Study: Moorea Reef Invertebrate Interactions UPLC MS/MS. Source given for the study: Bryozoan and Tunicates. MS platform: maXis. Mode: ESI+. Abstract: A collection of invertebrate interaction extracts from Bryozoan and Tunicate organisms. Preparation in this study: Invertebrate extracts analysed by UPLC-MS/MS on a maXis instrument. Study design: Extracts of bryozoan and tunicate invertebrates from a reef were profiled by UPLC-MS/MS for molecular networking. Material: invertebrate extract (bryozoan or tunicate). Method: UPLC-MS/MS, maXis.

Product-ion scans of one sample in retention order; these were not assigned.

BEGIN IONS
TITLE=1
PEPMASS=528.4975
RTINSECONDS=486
528.4977 96
519.2213 19
466.4510 21
408.3283 17
402.7608 18
342.1984 17
341.1754 25
339.2176 17
290.2623 25
284.2653 24
283.2593 40
272.2557 100
235.2436 17
225.0762 36
END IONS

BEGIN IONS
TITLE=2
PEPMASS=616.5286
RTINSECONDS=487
616.5278 100
571.4833 21
488.8248 24
437.3294 22
429.3262 26
373.0302 26
338.3413 23
313.3373 21
305.2165 21
285.2935 36
284.2921 62
251.0946 25
219.1741 45
191.9743 21
END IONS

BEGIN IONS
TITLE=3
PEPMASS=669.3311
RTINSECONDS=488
669.3246 80
613.3129 77
613.2563 100
557.2072 68
527.5256 52
377.1868 58
370.1864 52
369.1789 94
367.1913 59
301.1982 58
296.1864 52
275.1557 51
245.0882 57
185.0763 51
END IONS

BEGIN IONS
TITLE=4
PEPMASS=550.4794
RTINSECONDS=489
550.4783 100
480.2874 19
419.2929 19
379.2253 20
368.1828 20
318.1758 19
273.2572 23
272.2585 59
258.1743 19
245.2281 28
244.2730 21
244.2246 83
168.9930 28
125.1156 22
END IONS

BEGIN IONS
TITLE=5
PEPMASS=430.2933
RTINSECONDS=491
430.2893 75
428.4714 44
428.3428 33
427.4663 72
427.3467 41
331.2108 41
318.1642 100
296.1930 30
295.2080 44
227.1479 39
220.2023 33
159.1223 32
158.1128 39
107.0885 31
END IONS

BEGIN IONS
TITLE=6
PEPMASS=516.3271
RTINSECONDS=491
516.3245 100
456.3109 76
404.2045 44
393.1904 26
346.1875 40
344.1847 35
341.1886 39
290.2329 26
285.2990 44
267.1343 26
266.1351 42
257.2896 25
248.1328 53
241.2329 26
END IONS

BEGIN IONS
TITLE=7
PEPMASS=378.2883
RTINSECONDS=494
378.2861 31
360.2575 27
359.2449 81
341.3003 24
341.2386 30
331.2098 27
267.2731 22
245.1588 100
223.0492 25
149.0100 29
131.0018 38
112.0289 38
109.1130 30
95.0835 28
END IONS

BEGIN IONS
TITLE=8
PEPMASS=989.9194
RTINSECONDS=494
857.6443 2
856.0142 2
636.2752 2
585.1674 2
508.4590 12
507.4584 36
506.4541 100
506.3087 2
504.3684 3
491.4754 2
411.2714 2
302.3208 2
292.1246 3
126.0650 2
END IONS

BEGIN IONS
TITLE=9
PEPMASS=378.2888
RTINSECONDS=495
378.2873 32
359.2449 55
341.3055 24
341.2324 43
338.0717 18
323.2226 26
311.1892 25
268.2705 22
267.2672 22
245.1571 75
223.0495 51
130.9985 23
112.0260 100
109.0972 23
END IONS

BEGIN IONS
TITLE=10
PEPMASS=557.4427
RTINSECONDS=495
515.4524 5
442.9037 5
399.2952 6
380.7796 7
380.2868 7
379.7910 10
379.2934 16
378.7890 60
378.2901 100
369.6914 6
352.8918 5
288.9105 11
257.2736 6
245.1533 9
END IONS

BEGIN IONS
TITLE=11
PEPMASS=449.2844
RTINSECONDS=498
433.2998 39
381.3009 100
363.2379 37
348.8199 44
334.7012 37
310.2781 43
266.1541 53
245.8577 38
184.0737 62
137.0121 42
135.0265 37
118.9659 50
113.1321 50
109.1005 38
END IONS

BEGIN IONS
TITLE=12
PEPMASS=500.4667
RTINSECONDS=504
498.4876 24
359.2378 14
341.2405 12
313.3282 11
312.2970 41
311.2931 100
284.2650 13
283.2607 47
269.2485 25
256.2618 27
255.8594 11
244.2358 11
242.2460 23
158.9637 14
END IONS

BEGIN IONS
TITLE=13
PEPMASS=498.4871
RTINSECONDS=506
498.4868 100
312.2960 39
311.2914 94
297.2778 45
284.2698 33
283.2589 38
270.2747 42
269.2477 79
257.2676 40
256.2614 66
255.2382 47
242.2461 78
184.0710 41
158.9631 36
END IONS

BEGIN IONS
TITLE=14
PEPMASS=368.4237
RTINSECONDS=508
368.4255 100
326.3379 11
303.1828 8
233.1222 12
211.1827 9
197.1487 10
184.0711 7
170.0185 11
160.1176 9
158.1004 10
157.1035 11
156.0886 9
123.1191 12
109.1006 7
END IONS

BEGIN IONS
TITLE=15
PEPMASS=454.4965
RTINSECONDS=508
454.4906 100
437.2465 21
422.2959 26
323.2003 22
310.3450 21
306.8615 21
259.2845 21
258.2802 53
240.2686 21
240.2394 22
231.2491 24
230.2481 75
136.9284 21
111.0831 23
END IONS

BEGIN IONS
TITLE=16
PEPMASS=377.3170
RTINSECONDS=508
313.2037 29
253.1813 28
237.1603 29
193.0838 31
171.1225 35
170.1223 35
169.1146 38
163.1468 31
159.1145 55
157.0998 100
149.1453 30
141.0506 32
134.8857 34
107.0815 33
END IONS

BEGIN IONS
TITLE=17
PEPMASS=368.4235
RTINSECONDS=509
368.4236 100
278.1729 11
238.1138 18
187.0732 9
186.0815 14
185.0763 10
184.8897 12
184.0738 23
173.1239 12
159.1177 15
158.1086 14
146.9358 11
136.9284 9
136.1266 16
END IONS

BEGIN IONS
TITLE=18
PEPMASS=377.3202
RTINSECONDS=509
377.3219 20
375.2200 23
321.2058 20
293.2294 23
275.1293 23
255.1535 23
253.1939 28
215.0356 22
180.9649 35
159.1141 41
157.1009 100
155.0938 23
121.1015 28
104.1067 25
END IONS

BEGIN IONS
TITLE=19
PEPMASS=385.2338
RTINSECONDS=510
369.3971 63
366.3034 59
295.2557 58
264.2721 53
253.1968 56
239.1868 57
217.1562 66
199.1485 100
193.2163 64
185.1306 82
184.0737 89
157.1020 62
145.0947 57
95.0854 59
END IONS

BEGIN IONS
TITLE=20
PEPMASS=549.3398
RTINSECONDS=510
547.3633 60
490.3172 63
489.3130 44
472.3044 45
402.7765 47
341.1801 66
312.3239 43
294.2313 45
226.0819 42
225.0762 86
194.9370 43
185.0796 100
179.0647 53
136.1242 52
END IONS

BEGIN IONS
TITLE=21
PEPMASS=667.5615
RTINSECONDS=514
667.5615 52
534.4852 31
387.3142 25
370.3087 27
369.3120 81
353.3075 30
352.2840 44
351.2982 100
256.2584 25
159.0839 19
142.0611 19
129.0956 18
116.0703 27
115.0865 71
END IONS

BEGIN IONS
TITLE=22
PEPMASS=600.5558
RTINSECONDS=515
600.5556 81
598.8901 41
598.3955 49
597.2722 30
534.4830 100
502.8015 31
463.3050 43
344.3147 33
289.9619 32
282.1542 29
270.9944 31
269.1934 32
256.2625 57
201.1281 33
END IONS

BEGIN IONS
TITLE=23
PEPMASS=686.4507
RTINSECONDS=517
686.4515 100
684.4953 56
648.7582 47
547.3934 47
517.3239 47
502.8698 51
323.2610 51
312.3284 54
312.2573 47
311.2529 59
284.2927 56
277.1916 45
253.1367 46
210.1173 56
END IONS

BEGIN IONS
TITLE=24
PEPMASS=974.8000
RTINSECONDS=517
973.2629 11
768.4708 14
675.2450 12
635.3776 12
578.5179 11
535.4838 15
534.4737 16
512.4946 16
465.3130 47
464.3070 25
463.3709 12
463.3017 100
462.4022 12
362.9158 11
END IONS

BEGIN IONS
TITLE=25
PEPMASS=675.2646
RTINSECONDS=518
675.2601 100
673.4778 33
672.4786 23
540.4858 19
428.8684 19
414.7635 18
408.1430 23
407.1401 52
314.2742 30
277.1814 22
263.2738 22
228.2338 23
146.9790 21
144.0782 19
END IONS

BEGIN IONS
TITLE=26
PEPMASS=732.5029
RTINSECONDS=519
732.4982 100
730.5375 15
671.4570 9
664.9295 9
601.6204 10
369.2517 11
361.2691 10
359.2551 10
271.0107 12
260.9476 9
185.0743 13
184.0738 97
161.0119 9
101.0847 10
END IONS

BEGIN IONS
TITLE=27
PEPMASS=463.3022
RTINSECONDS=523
463.3008 100
461.3328 15
352.1840 17
351.1753 29
342.1913 16
295.1944 16
251.1692 15
228.9772 16
205.1108 16
201.0718 16
177.0901 14
151.0385 15
142.9394 17
133.1197 21
END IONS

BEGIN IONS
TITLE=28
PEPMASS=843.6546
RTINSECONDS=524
843.6522 73
788.6630 38
785.5530 37
784.5999 36
618.8122 35
614.4510 36
478.1364 34
455.3850 35
443.8464 36
335.1855 33
294.2861 37
220.9320 43
184.0726 100
98.0957 37
END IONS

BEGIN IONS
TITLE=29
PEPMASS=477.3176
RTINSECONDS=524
477.3195 100
475.3468 23
398.3304 18
366.2019 31
365.1955 57
253.0643 17
189.1573 21
171.0886 19
171.0678 21
158.9668 17
155.0813 17
153.0524 46
133.0876 24
127.0743 19
END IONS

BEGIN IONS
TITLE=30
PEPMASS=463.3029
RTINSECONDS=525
463.3030 100
461.4150 25
351.1790 25
341.2354 31
329.2443 51
298.9895 23
293.1759 25
279.1489 22
256.2667 22
157.0508 37
156.1333 22
149.1501 22
120.9855 22
77.8970 24
END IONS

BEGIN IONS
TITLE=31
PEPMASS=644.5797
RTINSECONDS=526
644.5814 100
642.9360 18
642.4116 25
586.4165 24
479.3467 23
402.8370 17
363.2611 17
341.0079 19
312.3232 20
285.2457 19
280.1548 30
252.1633 17
223.0955 22
133.0853 17
END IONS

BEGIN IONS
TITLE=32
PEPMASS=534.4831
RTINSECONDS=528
534.4841 40
532.8614 60
532.3569 61
329.2361 38
317.1940 23
310.1244 23
309.2800 41
257.2617 28
256.2642 100
229.2393 36
228.2309 84
227.1931 24
176.0806 25
102.9229 23
END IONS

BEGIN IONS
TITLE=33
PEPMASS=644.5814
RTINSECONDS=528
644.5793 100
532.4343 18
477.3021 27
437.3422 17
359.2388 22
343.2263 16
313.3059 20
300.2842 21
280.1503 23
256.2614 24
247.1696 16
216.1045 16
205.1195 27
198.0515 18
END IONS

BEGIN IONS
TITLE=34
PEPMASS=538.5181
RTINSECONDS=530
538.5197 78
506.5241 28
310.2838 34
309.2762 86
283.2650 35
281.2466 36
257.2717 55
256.2637 100
253.0484 30
239.0909 27
227.1980 38
197.0758 57
179.0703 31
165.1651 27
END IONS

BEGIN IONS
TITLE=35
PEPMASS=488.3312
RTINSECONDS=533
488.3309 100
485.4652 9
431.2493 8
394.2249 10
350.8926 8
319.1916 11
318.7227 8
289.1061 8
226.9624 8
210.1213 13
184.0739 9
144.0737 9
140.9620 11
127.1439 11
END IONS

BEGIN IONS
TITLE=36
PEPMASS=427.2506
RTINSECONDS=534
344.2035 44
265.0686 88
247.0616 57
233.0039 41
230.0140 42
219.9843 41
210.9892 42
198.9914 63
195.0011 42
180.9760 58
178.9993 67
158.9643 100
157.1167 45
93.0677 41
END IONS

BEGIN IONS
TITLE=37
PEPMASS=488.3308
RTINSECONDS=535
488.3322 100
486.4621 18
485.4783 20
428.2638 18
422.2223 17
421.2257 18
383.1552 21
341.3017 17
335.2512 19
328.1080 27
288.9132 20
226.9540 21
218.9175 26
216.9268 23
END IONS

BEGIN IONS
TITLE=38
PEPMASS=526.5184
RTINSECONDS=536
526.5177 76
414.2657 11
413.2603 13
311.2929 51
301.1396 9
298.2838 15
297.2759 55
284.2926 16
284.2669 36
283.2621 100
274.2721 11
270.2793 21
256.2612 59
242.2438 18
END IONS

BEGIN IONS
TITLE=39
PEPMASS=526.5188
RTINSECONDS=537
526.5189 100
391.2798 11
311.2942 12
298.2804 12
297.2752 53
284.2952 11
284.2645 16
283.2617 92
274.2714 12
270.2787 28
269.2462 9
257.2634 16
256.2613 89
242.2439 11
END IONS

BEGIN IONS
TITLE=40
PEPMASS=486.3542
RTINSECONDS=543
486.3538 100
484.4677 13
417.3684 13
407.2838 15
376.2176 21
374.2940 13
374.2284 63
339.4190 13
311.2845 13
255.1120 13
240.2669 14
200.2180 15
161.0322 17
151.1484 13
END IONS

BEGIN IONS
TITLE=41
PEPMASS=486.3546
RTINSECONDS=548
486.3539 100
483.8728 5
376.2339 4
375.2307 14
374.2283 54
312.2926 4
312.1415 4
284.2733 4
283.2982 4
264.1180 3
263.1104 4
262.1020 13
240.9304 3
168.0016 3
END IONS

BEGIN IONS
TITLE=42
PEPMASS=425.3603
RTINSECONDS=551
425.3568 100
423.3837 10
405.0314 8
368.3393 8
313.2248 8
269.2295 8
258.0433 10
256.2699 9
255.2139 13
252.1790 8
215.1056 9
187.9883 9
142.9490 8
123.1125 8
END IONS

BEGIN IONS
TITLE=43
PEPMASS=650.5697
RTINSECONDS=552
650.5714 100
648.5667 22
647.5500 31
630.8688 27
486.3786 24
466.8570 27
416.8772 22
402.8448 19
369.3286 22
352.2945 19
331.1956 19
277.1918 20
242.9214 33
189.7733 21
END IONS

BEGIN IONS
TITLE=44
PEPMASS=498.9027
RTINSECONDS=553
446.3519 35
430.3246 36
349.2626 31
311.2919 33
257.2676 34
255.2299 33
240.2765 30
230.2513 42
228.9504 30
226.9523 100
212.2420 49
158.9641 93
123.1192 45
123.0398 30
END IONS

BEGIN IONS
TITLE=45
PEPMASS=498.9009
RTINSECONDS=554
461.3511 19
423.3593 26
401.2217 19
371.1389 19
360.3177 21
322.8691 18
298.9140 20
298.3022 18
226.9514 61
212.2324 42
158.9623 100
123.1192 20
90.9740 19
85.8860 18
END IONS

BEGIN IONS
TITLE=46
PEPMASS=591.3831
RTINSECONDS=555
591.3871 100
589.3977 13
588.5649 15
578.3128 15
475.0928 13
440.1584 15
382.1514 17
317.1372 14
288.1681 22
279.0261 14
225.1023 17
212.0536 15
193.0468 17
188.1057 20
END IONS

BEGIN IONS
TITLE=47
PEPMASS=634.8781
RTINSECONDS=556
535.3566 9
496.3157 10
437.3002 8
416.8688 8
406.2129 11
397.1878 9
362.9284 10
311.3126 7
226.9508 100
221.1330 10
187.1030 9
164.9171 9
158.9610 16
133.0668 7
END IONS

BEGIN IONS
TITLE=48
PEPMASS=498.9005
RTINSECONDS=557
496.8478 35
496.3115 21
467.2567 24
413.2505 26
397.2356 29
322.8726 25
311.2903 53
297.2793 22
257.2866 26
242.7801 31
226.9496 100
212.2361 32
184.0684 23
158.9630 71
END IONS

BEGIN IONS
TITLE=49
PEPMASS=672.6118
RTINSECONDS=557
672.6140 67
605.4913 18
365.2709 16
364.2645 15
312.3091 15
311.2603 100
280.2733 22
273.9396 17
255.0773 16
226.9532 31
184.0748 18
150.1452 16
139.1554 18
115.0846 16
END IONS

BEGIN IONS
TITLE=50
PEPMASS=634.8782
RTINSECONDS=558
632.5955 19
618.0654 24
390.2775 19
363.9132 19
312.3127 23
307.2447 19
289.2174 22
284.2699 21
251.1692 31
247.0318 22
242.1204 23
233.2224 20
226.9493 100
158.9645 33
END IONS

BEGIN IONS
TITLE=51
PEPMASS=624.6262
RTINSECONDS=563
624.6270 100
566.5534 10
358.3123 7
341.3609 12
340.3607 17
312.3197 11
311.2933 22
300.2891 15
296.2893 9
257.2645 9
226.9638 9
218.9501 8
147.1152 7
119.0855 8
END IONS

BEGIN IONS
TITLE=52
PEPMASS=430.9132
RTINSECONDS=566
429.3063 21
429.1951 15
411.3206 20
347.1473 21
329.2443 16
311.2983 38
299.1929 12
263.0681 20
226.9534 42
180.9571 22
160.9711 24
159.9642 23
158.9659 100
90.9787 21
END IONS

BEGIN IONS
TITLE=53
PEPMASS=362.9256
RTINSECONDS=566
361.2571 19
361.1559 17
360.2690 23
336.3304 18
319.2308 19
291.1219 16
285.1361 16
252.1888 16
249.1092 22
226.9490 62
165.1601 19
158.9604 100
96.0871 24
50.0189 17
END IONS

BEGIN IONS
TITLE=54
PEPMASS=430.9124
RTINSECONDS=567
429.3268 29
429.2906 45
311.2906 31
283.2584 25
241.3012 29
226.9579 36
182.0154 20
179.0624 53
158.9643 100
123.9637 24
END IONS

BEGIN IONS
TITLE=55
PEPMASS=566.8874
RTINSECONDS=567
565.3619 12
455.2509 14
339.3573 12
310.3195 18
309.2818 12
285.2960 13
284.2979 31
266.2162 13
233.1255 14
227.9494 12
226.9501 100
216.1602 13
158.9641 30
123.1171 11
END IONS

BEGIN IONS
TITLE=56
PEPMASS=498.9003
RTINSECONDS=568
496.3666 20
496.3363 23
470.7287 16
311.3003 18
252.8747 16
227.9883 24
226.9530 59
214.2169 18
160.9769 16
158.9628 100
149.1356 18
145.8842 16
135.9759 17
121.8908 18
END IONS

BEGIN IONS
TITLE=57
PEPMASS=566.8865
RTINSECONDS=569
565.3240 18
565.2909 16
443.2979 18
310.2890 16
309.2761 18
284.2960 54
261.1904 18
256.2796 15
256.2286 15
227.9504 15
226.9531 100
158.9623 54
129.0573 19
59.9596 21
END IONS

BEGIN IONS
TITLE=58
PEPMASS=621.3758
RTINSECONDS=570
621.3745 49
619.1239 28
618.5134 26
454.3415 26
423.0726 24
381.2380 25
340.3561 100
311.2977 55
287.1834 36
263.1257 29
256.1775 24
209.1325 28
171.1172 31
106.0783 24
END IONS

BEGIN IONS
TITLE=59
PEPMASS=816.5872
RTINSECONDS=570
816.5843 98
814.5653 62
814.4898 33
759.4877 37
757.5629 30
757.5087 68
756.5451 30
756.4830 42
755.4937 40
746.5044 34
630.8286 30
244.7363 31
184.0741 100
72.1054 30
END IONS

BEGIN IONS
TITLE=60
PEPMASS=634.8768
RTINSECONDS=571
598.9113 10
563.3387 7
381.3426 9
380.3473 12
362.9167 8
330.2403 10
294.9375 10
240.9208 8
235.1397 12
226.9509 100
210.1374 8
175.2104 8
158.9647 28
151.0139 8
END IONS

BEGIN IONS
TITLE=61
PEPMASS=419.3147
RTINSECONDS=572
417.3317 31
417.2504 26
417.2220 53
416.4099 30
361.2655 49
281.2195 38
277.0955 32
271.2040 45
246.1228 49
218.0941 42
205.1192 45
184.0655 45
149.0238 100
122.0400 50
END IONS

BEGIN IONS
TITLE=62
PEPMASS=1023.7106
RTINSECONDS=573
955.5850 13
891.5411 14
817.6028 15
772.5751 12
607.4142 31
606.5516 16
606.4117 53
605.3987 100
605.1238 13
602.4944 13
602.4363 31
591.3373 14
444.9195 14
399.1960 13
END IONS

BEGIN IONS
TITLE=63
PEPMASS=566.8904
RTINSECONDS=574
565.3631 12
535.5269 9
434.9367 9
312.3508 16
312.3212 11
311.2906 29
285.2974 24
284.2917 20
283.2578 12
259.0345 11
227.9506 10
226.9518 100
165.0857 11
158.9627 28
END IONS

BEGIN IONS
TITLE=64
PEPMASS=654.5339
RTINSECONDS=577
654.5272 100
652.5630 22
651.5269 25
610.1736 25
538.4995 24
374.3564 24
373.3488 26
372.3375 38
362.9194 25
356.2851 25
346.3279 24
338.3375 58
311.2967 22
251.1784 23
END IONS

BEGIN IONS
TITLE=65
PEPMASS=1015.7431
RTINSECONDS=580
1012.7528 16
844.5421 16
689.7468 16
590.5549 20
568.5620 16
520.3721 34
519.4339 19
519.3629 100
476.9408 18
458.3649 16
432.4182 16
362.9308 22
334.9267 15
226.9560 15
END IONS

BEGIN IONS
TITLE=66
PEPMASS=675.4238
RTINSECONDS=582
675.4208 100
673.5421 29
611.4026 24
535.2413 23
409.2610 26
401.9786 23
372.3388 26
340.3466 24
311.2585 63
279.2683 25
226.9490 45
201.1562 24
200.9504 23
113.0559 28
END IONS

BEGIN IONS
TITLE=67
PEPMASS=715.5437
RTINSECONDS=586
713.5239 25
713.3631 25
648.5630 57
647.5601 69
577.5458 25
452.2027 22
374.9300 25
363.2188 26
362.9308 36
321.1021 22
292.2660 24
184.0732 100
158.9617 38
133.1081 27
END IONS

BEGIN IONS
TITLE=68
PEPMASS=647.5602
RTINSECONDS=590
647.5578 100
645.4888 30
538.7947 26
502.8680 24
420.8495 27
397.0764 24
367.3088 26
337.2309 26
232.9062 26
230.9344 31
227.9548 31
226.9484 51
158.9635 31
97.1033 27
END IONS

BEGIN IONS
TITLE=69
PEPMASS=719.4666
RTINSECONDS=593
719.4731 81
717.5040 35
680.4747 30
647.5612 41
602.3672 30
601.3669 31
357.2598 34
339.2906 29
267.0880 34
254.9182 37
226.9483 99
184.0733 100
164.0170 38
141.0716 33
END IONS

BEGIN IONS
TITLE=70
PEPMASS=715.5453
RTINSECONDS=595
715.5400 49
713.6952 38
658.4783 35
648.5656 74
647.5629 100
636.4859 40
478.3363 35
452.2578 33
340.3393 35
339.2870 36
226.9495 84
194.9759 49
193.0781 35
184.0707 54
END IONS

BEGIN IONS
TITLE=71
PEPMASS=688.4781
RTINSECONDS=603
688.4773 98
685.5661 57
631.4127 54
595.6010 39
577.3510 40
352.8993 48
348.2516 36
311.2563 67
240.2298 40
226.9490 100
216.9207 39
208.9483 36
109.0901 44
107.0884 41
END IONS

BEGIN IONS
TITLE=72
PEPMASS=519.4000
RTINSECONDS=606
519.3954 100
517.4490 21
517.3458 19
517.2653 19
516.4547 17
476.9760 18
464.2262 20
421.2500 17
411.2393 23
312.1836 19
309.1652 24
226.9532 20
184.1034 23
173.0035 18
END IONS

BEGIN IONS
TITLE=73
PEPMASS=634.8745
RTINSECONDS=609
570.3984 8
569.3896 12
362.9263 10
338.3434 6
326.2948 6
325.1999 8
294.9400 6
270.9718 6
255.1631 6
230.1134 6
227.9584 7
226.9516 100
158.9895 6
158.9629 17
END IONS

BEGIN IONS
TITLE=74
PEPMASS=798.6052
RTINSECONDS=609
798.6089 52
796.8096 14
796.6394 19
744.4903 14
743.4976 29
731.5348 13
362.9248 14
351.1421 16
288.1935 13
270.9738 17
257.1782 14
185.0751 40
184.0724 100
91.9429 13
END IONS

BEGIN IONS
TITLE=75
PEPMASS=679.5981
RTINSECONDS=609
679.6008 90
543.3668 55
517.0349 44
397.3445 74
379.3303 58
309.2073 41
270.9787 100
226.9501 93
200.9474 69
147.1167 45
134.9967 45
133.0968 47
111.1146 41
95.0855 45
END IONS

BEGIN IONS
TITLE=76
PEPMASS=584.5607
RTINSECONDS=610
584.5522 52
582.5605 27
582.3889 27
312.2935 60
311.2963 100
311.2391 27
294.9315 31
284.2591 31
244.9357 26
243.9157 29
242.9241 42
226.9521 51
174.9377 26
122.0841 26
END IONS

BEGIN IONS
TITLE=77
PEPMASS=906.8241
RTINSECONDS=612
772.5810 24
769.5765 23
768.5892 36
712.2698 23
590.5350 31
566.8826 38
529.0248 27
500.9037 27
471.1470 22
430.9138 100
362.9231 73
311.9236 24
283.0170 41
226.9494 42
END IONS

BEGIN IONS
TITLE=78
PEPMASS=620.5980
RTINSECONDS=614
620.5939 100
618.4638 22
617.5538 21
354.3305 27
339.3481 20
339.1956 21
337.3345 19
336.3222 63
312.3382 19
311.2912 97
284.3167 18
284.0217 20
216.9283 20
134.9988 18
END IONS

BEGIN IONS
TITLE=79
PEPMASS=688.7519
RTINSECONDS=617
686.5958 49
685.4536 62
547.5070 100
389.3272 40
378.2819 38
362.9691 37
362.9246 72
326.2689 39
313.2776 37
311.2564 55
297.2073 41
226.9527 89
118.0609 57
69.0925 39
END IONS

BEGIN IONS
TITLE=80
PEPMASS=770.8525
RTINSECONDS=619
768.5864 38
634.8662 15
566.8887 38
498.8965 57
490.3081 17
430.9122 100
393.3090 17
364.9308 24
363.9295 15
362.9261 67
226.9521 26
208.0020 23
184.0720 24
134.1290 16
END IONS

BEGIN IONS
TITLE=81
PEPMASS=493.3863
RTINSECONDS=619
493.3879 99
475.5828 20
382.2609 44
381.2626 100
322.1833 19
269.1353 55
268.0950 20
249.1622 17
220.9292 21
175.9486 20
153.8775 24
152.8627 19
134.9526 22
132.0548 19
END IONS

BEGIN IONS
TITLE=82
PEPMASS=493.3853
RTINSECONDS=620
493.3857 98
491.7711 9
445.2428 9
428.3706 10
382.2584 29
381.2618 100
361.2393 9
332.2351 9
275.2018 10
269.1345 18
218.9351 11
158.9643 12
124.0566 9
88.0356 9
END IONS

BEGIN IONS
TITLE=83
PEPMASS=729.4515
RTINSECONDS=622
727.6644 24
662.4637 29
661.5369 30
661.4667 100
659.5016 27
658.4913 21
488.8774 22
434.9119 25
389.8570 21
320.9561 24
294.9483 21
226.9505 40
184.0708 32
158.9615 24
END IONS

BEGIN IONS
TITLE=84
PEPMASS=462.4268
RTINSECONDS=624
462.4234 100
427.1940 32
391.2091 36
372.2315 42
347.1874 50
329.2364 38
259.0633 45
247.1974 33
207.0323 49
203.8934 32
189.0888 47
165.0550 46
158.9743 31
154.0600 50
END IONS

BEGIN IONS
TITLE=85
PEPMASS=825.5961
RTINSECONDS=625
825.5894 100
761.4972 33
757.5350 25
756.5353 65
630.4136 25
536.8627 23
442.2969 23
421.9021 23
420.8772 27
345.2124 39
226.9507 54
184.0724 41
158.9667 24
135.0126 27
END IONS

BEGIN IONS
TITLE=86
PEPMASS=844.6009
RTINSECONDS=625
844.5969 31
842.5708 100
782.5412 16
779.5618 15
756.7570 15
684.7880 13
676.4236 15
634.8610 13
627.8593 14
360.1322 18
345.2147 14
309.1229 15
226.9501 39
158.9667 22
END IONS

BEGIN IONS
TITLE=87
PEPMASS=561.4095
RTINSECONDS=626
561.4119 100
559.5192 28
559.4202 27
558.4795 28
532.5468 31
449.2832 33
337.1552 32
262.1490 27
235.1306 27
221.1685 25
209.0807 24
191.0686 27
158.9663 25
126.1030 26
END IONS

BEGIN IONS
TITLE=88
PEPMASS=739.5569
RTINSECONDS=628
739.5562 25
575.4302 59
507.3976 19
430.9053 25
378.2799 22
362.9297 39
361.2696 27
300.2637 18
227.2082 23
226.9497 100
199.9173 18
184.0710 37
159.9641 20
127.1484 19
END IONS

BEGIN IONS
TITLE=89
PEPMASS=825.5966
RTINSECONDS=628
770.5689 23
747.9207 23
669.3780 20
639.4863 20
430.9080 36
415.1008 19
362.9221 21
345.2228 20
226.9503 100
193.0867 28
174.9371 19
160.9669 19
158.9600 29
147.0179 19
END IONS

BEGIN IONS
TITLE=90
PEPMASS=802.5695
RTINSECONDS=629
802.5790 36
799.5811 34
743.4986 43
631.2941 35
575.4426 43
567.8903 28
566.8955 41
551.3848 30
430.9195 82
362.9200 32
294.9372 40
263.1228 30
226.9506 75
184.0742 100
END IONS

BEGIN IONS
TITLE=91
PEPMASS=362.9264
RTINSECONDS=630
361.2735 25
361.2471 15
361.2168 7
361.1450 15
292.0896 14
233.1101 17
226.9504 25
184.8897 11
158.9622 100
158.9218 18
156.8524 17
90.9766 12
END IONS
